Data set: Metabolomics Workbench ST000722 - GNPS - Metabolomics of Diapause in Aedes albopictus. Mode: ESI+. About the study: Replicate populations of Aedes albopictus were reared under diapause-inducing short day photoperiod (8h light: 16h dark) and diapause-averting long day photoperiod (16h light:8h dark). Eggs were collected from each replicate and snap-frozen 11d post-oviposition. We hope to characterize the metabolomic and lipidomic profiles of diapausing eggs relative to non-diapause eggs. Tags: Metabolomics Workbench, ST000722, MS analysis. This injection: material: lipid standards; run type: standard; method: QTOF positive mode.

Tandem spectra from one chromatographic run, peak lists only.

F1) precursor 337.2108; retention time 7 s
mz,intensity
59.0626,999
337.2108,630
279.0951,58

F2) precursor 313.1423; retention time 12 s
mz,intensity
149.0203,999
91.0533,768
313.1389,635
205.0814,290
239.0637,45

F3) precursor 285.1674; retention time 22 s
mz,intensity
267.1071,999
155.0273,898
142.0817,568
268.1479,460
202.9998,348
229.0986,333
267.0530,320
267.1779,280
267.2055,280
225.1237,257
268.1894,240
149.0224,239
243.1364,229
59.0619,216
267.1637,200
267.2307,200
184.0921,199
100.0451,196
225.0916,183
250.1827,174
267.0816,160
250.1284,155

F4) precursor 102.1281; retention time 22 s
mz,intensity
60.0456,999
102.1256,597
60.0818,126

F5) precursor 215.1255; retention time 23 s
mz,intensity
215.1250,999
113.9516,175
154.9780,84
172.1381,62
123.0791,60
67.0557,50
121.0301,44
180.1403,36
115.0545,29
173.1242,27
131.9573,23
69.9660,22
155.1015,17
154.1169,17
131.0792,15

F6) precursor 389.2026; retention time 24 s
mz,intensity
88.1126,999
328.9702,214
225.0492,189
307.1234,180
345.0207,163
301.1454,126
262.9823,107
263.0210,104
329.0883,93
225.1064,87
307.1024,75
225.0591,72
59.0644,69
329.0611,68
329.1149,66
307.0688,64
371.1465,61
372.2339,58
268.9909,58
287.1257,57
186.9931,57
371.1663,51

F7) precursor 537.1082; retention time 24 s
mz,intensity
301.1405,999
537.1050,133
258.9561,45

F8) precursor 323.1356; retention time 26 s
mz,intensity
262.9791,999
241.0826,848
305.1156,478
147.0443,348
104.9939,332
203.0672,223
281.1208,196
263.1120,176
235.1157,82
164.9209,78
186.9957,69
288.1714,60
245.1455,56
175.0714,55
193.0836,54
305.1689,54
115.0560,52
133.0597,51
59.0622,51
277.1370,49
245.0945,49
165.0540,47

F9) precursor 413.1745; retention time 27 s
mz,intensity
413.1709,999
330.9745,116
262.9784,90
258.9580,58
331.1056,52
223.0983,41
311.9797,41
331.1287,39
209.0758,36
378.1435,36
331.0376,34
123.0438,34
59.0615,34
372.0408,34
395.1531,30
378.1792,29
301.1371,28
204.9088,28
301.1522,25
283.1100,25
396.1861,25
344.9818,25

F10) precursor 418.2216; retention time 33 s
mz,intensity
418.2181,999
387.1768,369
383.1228,137
105.0700,125
383.1689,123
267.1232,92
121.0612,88
401.1460,70
401.2138,56
88.1160,53
199.1314,40
336.1190,39
97.0700,28
347.1820,26
147.0709,26
163.0782,18
129.0577,16
119.0815,15

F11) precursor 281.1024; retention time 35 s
mz,intensity
151.0278,999
150.0265,868
149.0234,527
207.0871,200
281.0986,90
206.0925,89
263.1720,82
121.0280,57
263.1558,55

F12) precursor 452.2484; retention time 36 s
mz,intensity
435.1792,999
99.0426,381
113.0589,357
88.1097,135
131.0680,110
335.1530,88
155.0638,60
88.1153,45
83.0482,44

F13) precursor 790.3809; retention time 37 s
mz,intensity
387.1792,999
404.2063,657
790.3900,288
267.1242,73

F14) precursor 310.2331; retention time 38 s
mz,intensity
310.2348,999
250.1783,661
293.1589,266
293.1256,91
251.1544,74
265.1790,65
149.0207,57
293.1948,34

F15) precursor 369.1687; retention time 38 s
mz,intensity
334.1573,999
352.1708,552
266.9809,481
352.1512,473
301.1343,438
105.0722,409
351.1431,315
351.1835,315
88.1134,256
334.1902,230
163.0730,215
59.0632,210
266.9648,206
95.0870,123
187.1136,115
147.0428,102
164.9559,81
351.2113,79

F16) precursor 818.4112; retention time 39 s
mz,intensity
415.2095,999
432.2409,510
818.4026,247
387.1773,231
404.2077,167
119.0865,104
281.1380,96
432.2734,44

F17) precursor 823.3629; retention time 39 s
mz,intensity
437.1921,999
823.3575,352
409.1581,274

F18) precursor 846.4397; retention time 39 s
mz,intensity
415.2102,999
432.2363,449
846.4383,356
119.0861,77

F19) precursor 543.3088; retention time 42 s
mz,intensity
437.1926,999
129.1019,551
409.1569,92
87.0545,65
119.0868,59
128.0924,58
128.1146,47

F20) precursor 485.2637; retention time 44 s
mz,intensity
485.2604,999
71.0620,299
467.2133,28
378.8719,26
468.0911,25
327.9683,24
432.0837,21
467.0836,19
59.0635,16
207.0721,15
450.2103,12

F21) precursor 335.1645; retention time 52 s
mz,intensity
203.0680,999
226.0615,822
317.1498,782
256.9613,765
147.0437,732
210.0285,600
208.0309,360
284.0493,346
149.0231,266
300.0836,263
175.0765,247
115.0535,244
201.0911,233
217.0935,223
225.0611,209
209.0298,206
299.1362,175
277.1254,168
214.1466,162
318.1614,158
275.1365,147
224.0661,142

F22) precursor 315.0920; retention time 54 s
mz,intensity
207.0322,999
223.0627,944
194.9528,487
281.0664,410
280.2317,409
298.1387,289
149.0649,256
281.0536,246
91.0570,240
59.0629,225
242.2020,217
281.0384,152
297.2072,144
297.2316,144
92.0615,144
254.9664,134
248.9913,132
242.1416,130
228.1743,127
297.2523,108
151.0307,94
205.0874,90

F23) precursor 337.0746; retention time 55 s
mz,intensity
337.0736,999
59.0625,548
279.0898,30

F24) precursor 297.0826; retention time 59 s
mz,intensity
149.0224,999
150.0264,852
280.1643,411
281.0509,338
206.0886,240
205.0832,126
265.0215,111
279.2365,92
248.9872,83
121.0268,56

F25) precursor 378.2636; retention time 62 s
mz,intensity
378.2642,999
100.1124,943
256.9655,139
257.9681,109
343.2084,97
262.0525,81
279.0939,69
83.0865,69
361.2897,64
255.9799,54
297.0049,47
279.1614,39

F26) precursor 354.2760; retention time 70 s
mz,intensity
88.1129,999
354.2725,919
337.2334,164
337.1819,77
294.0027,52
103.0758,50

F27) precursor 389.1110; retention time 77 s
mz,intensity
223.0628,999
207.0324,919
281.0503,859
297.0824,436
149.0446,275
389.1148,201
355.0699,112
265.0191,112
371.0983,85
167.0544,72
191.0020,69
267.0026,54
225.0397,45

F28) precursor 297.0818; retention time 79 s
mz,intensity
281.0495,999
150.0253,933
149.0248,737
280.1576,379
248.9904,336
297.0804,228
265.0222,218
206.0900,196
280.1815,180
205.0811,110
207.0294,60
122.0276,54
149.0569,40
265.0445,40

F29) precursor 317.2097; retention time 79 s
mz,intensity
317.2068,999
256.9642,200
98.9801,68
282.2509,63
268.1926,37
163.1492,29
300.2320,26
196.9187,21

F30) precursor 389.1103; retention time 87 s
mz,intensity
223.0636,999
207.0317,938
281.0506,830
297.0822,436
149.0444,271
389.1128,213
355.0696,117
265.0217,92
371.0992,81
266.9983,79
191.0004,75
167.0549,66
225.0388,47
248.9852,44

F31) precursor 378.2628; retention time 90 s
mz,intensity
100.1125,999
378.2639,804
257.9673,107
256.9700,84
83.0871,84
267.0055,67

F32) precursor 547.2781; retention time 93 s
mz,intensity
547.2815,999
530.3812,111
59.0626,110
269.1341,21
269.2073,13
512.1682,13
292.2370,13
404.2336,12
486.8650,10
486.9771,10
133.0854,9
403.2297,9
119.0850,7
301.1390,6
529.1235,5

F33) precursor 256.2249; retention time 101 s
mz,intensity
256.2256,999
163.0748,625
239.1384,611
105.0338,184
154.9777,83
127.0874,69
113.9491,48
59.0525,47
214.1523,43
88.0401,36
133.0846,34
196.9171,29
177.1111,28

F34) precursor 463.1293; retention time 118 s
mz,intensity
281.0506,999
223.0629,646
207.0312,406
297.0807,393
371.1013,319
355.0706,309
463.1324,232
266.9985,145
149.0451,105
445.1202,86
341.0182,75
265.0222,67
429.0865,62

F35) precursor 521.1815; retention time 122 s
mz,intensity
521.1852,999
59.0629,346
510.3562,79
473.2658,30

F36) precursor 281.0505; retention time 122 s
mz,intensity
281.0507,999
151.0276,417
150.0251,323
149.0218,260
248.9868,222
265.0184,202
207.0907,85
206.0878,49
190.9988,40
207.0298,39
205.0148,26
205.0860,20
121.0248,19

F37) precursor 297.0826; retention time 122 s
mz,intensity
281.0527,999
149.0224,960
150.0264,725
280.1663,364
265.0182,289
206.0875,249
248.9875,246
297.0833,143
205.0824,98
121.0272,97
191.0036,84
207.0297,67
205.0148,58
279.1492,58

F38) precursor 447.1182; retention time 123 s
mz,intensity
447.1128,999
343.0168,785
431.0799,412
431.0976,393
341.0095,280
147.0662,276
207.0280,109
148.0642,92

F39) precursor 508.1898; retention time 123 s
mz,intensity
508.1851,999
281.0481,161
297.0830,82
463.1264,75
371.0901,60
265.0199,45
491.2714,31
230.2402,21
223.0640,16
445.1259,15
230.1042,11

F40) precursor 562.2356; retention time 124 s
mz,intensity
562.2368,999
100.1119,367
502.0742,224
532.3331,97
473.2670,42
502.1043,29
545.1456,27
502.0531,26
268.9821,25
83.0836,20
279.0054,19

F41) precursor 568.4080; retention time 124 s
mz,intensity
510.3539,999
568.4055,150
184.0726,107
492.3442,57

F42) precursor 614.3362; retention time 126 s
mz,intensity
532.3396,999
614.3334,787
473.2617,340
451.2044,147
554.3392,127
451.2264,121

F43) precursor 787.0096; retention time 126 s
mz,intensity
532.3337,999
787.0074,262
473.2624,210

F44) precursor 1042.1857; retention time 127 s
mz,intensity
532.3353,999
533.3398,432
1042.1887,263
473.2591,229
474.2643,69

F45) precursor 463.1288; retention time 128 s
mz,intensity
281.0509,999
223.0631,628
297.0822,405
207.0315,344
371.1010,327
355.0700,296
463.1313,212
266.9992,123
445.1224,112
149.0440,92
265.0196,78
341.0179,58

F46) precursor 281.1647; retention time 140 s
mz,intensity
151.0286,999
150.0263,872
149.0230,622
281.1663,373
207.0903,228
206.0911,94
121.0314,60
265.0196,40

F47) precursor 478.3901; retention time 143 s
mz,intensity
478.3871,999
88.1124,819
461.1370,131
443.1564,99
281.0499,83
266.9979,74
461.3161,73
271.1349,60
371.0947,58
167.9922,57
161.0940,50
225.0442,47
355.0807,47
88.0771,46
326.9671,42
443.2776,41
297.0857,36
371.1100,35
460.2516,34
443.2568,33

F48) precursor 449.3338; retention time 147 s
mz,intensity
449.3362,999
59.0628,372
88.1166,34
389.3363,32
391.2268,26
389.0384,26
391.1779,19
273.1432,16

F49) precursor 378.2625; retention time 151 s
mz,intensity
100.1129,999
378.2677,922
83.0864,90
257.9685,86
343.2538,57
297.0132,54
256.9669,51
262.0522,48
214.9554,41

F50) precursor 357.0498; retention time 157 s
mz,intensity
341.0202,999
357.0498,550
324.9885,279
73.0492,120
88.1126,99
59.0617,97
316.1924,95
340.3531,91
338.9718,57
281.0480,55
209.0745,54
149.0159,50
340.3024,46
340.3259,46
339.2762,46
281.0598,42
148.9013,40

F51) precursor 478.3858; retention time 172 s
mz,intensity
88.1130,999
478.3879,912
443.2606,79
443.3456,60
461.2897,47

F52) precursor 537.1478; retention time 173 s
mz,intensity
371.1011,999
355.0705,852
281.0515,254
267.0000,240
223.0623,201
519.1380,103
207.0309,77
504.1018,48
520.1365,47
341.0116,46

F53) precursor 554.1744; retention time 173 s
mz,intensity
371.1009,999
355.0697,764
223.0633,311
554.1755,286
281.0510,252
266.9990,214
537.1459,126
207.0321,109
297.0799,82
519.1384,63

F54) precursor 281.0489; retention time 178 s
mz,intensity
281.0508,999
151.0280,894
150.0273,842
149.0229,552
265.0199,315
248.9892,272
207.0928,185
206.0870,82
205.0160,67
207.0345,64
121.0305,60
205.0865,60
122.0328,48
123.0337,37

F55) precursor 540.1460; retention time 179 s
mz,intensity
505.0859,999
400.9833,791
523.0963,630
489.0552,390
374.1003,333
281.0533,287
358.0658,278
357.0623,237
341.0263,183
283.0412,176
372.1046,174
415.0353,173
373.0948,163
540.1534,154
223.0664,138
267.0013,127
431.0630,90
268.0015,78
207.0327,76
326.9671,76
356.0772,71
503.1106,60

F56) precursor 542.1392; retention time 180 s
mz,intensity
507.0834,999
402.9845,770
525.1029,586
491.0594,508
283.0573,341
525.0803,336
507.0635,313
417.0294,261
341.0174,208
225.0088,186
223.0588,180
355.0691,177
376.0985,175
267.0070,166
225.0683,158
374.1088,153
507.3392,152
526.0184,112
375.0881,109
328.9669,109
281.0466,107
357.0772,107

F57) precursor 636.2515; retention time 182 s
mz,intensity
636.2526,999
525.0146,459
541.0486,268
100.1116,242
462.9985,203
446.9710,109
576.0969,94
384.9503,83
601.0914,52
388.9895,21

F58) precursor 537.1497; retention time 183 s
mz,intensity
371.0979,999
355.0682,694
266.9977,200
281.0490,181
223.0620,177
207.0311,69
537.1501,57
297.0780,42

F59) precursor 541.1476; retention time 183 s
mz,intensity
373.0962,999
506.0753,621
506.1048,527
401.9761,463
524.1132,442
401.9945,435
359.0619,405
524.4307,379
402.9771,346
416.0271,309
375.0924,307
416.0410,253
400.9867,249
357.0626,235
524.0911,229
481.2096,227
268.9944,226
224.0659,217
490.0576,214
375.1047,200
262.9714,168
225.0624,165

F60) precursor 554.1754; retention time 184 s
mz,intensity
371.1005,999
355.0697,937
223.0632,414
281.0511,321
554.1738,294
266.9987,266
537.1483,151
207.0316,139
297.0821,97
519.1374,94
341.0177,52
445.1176,49
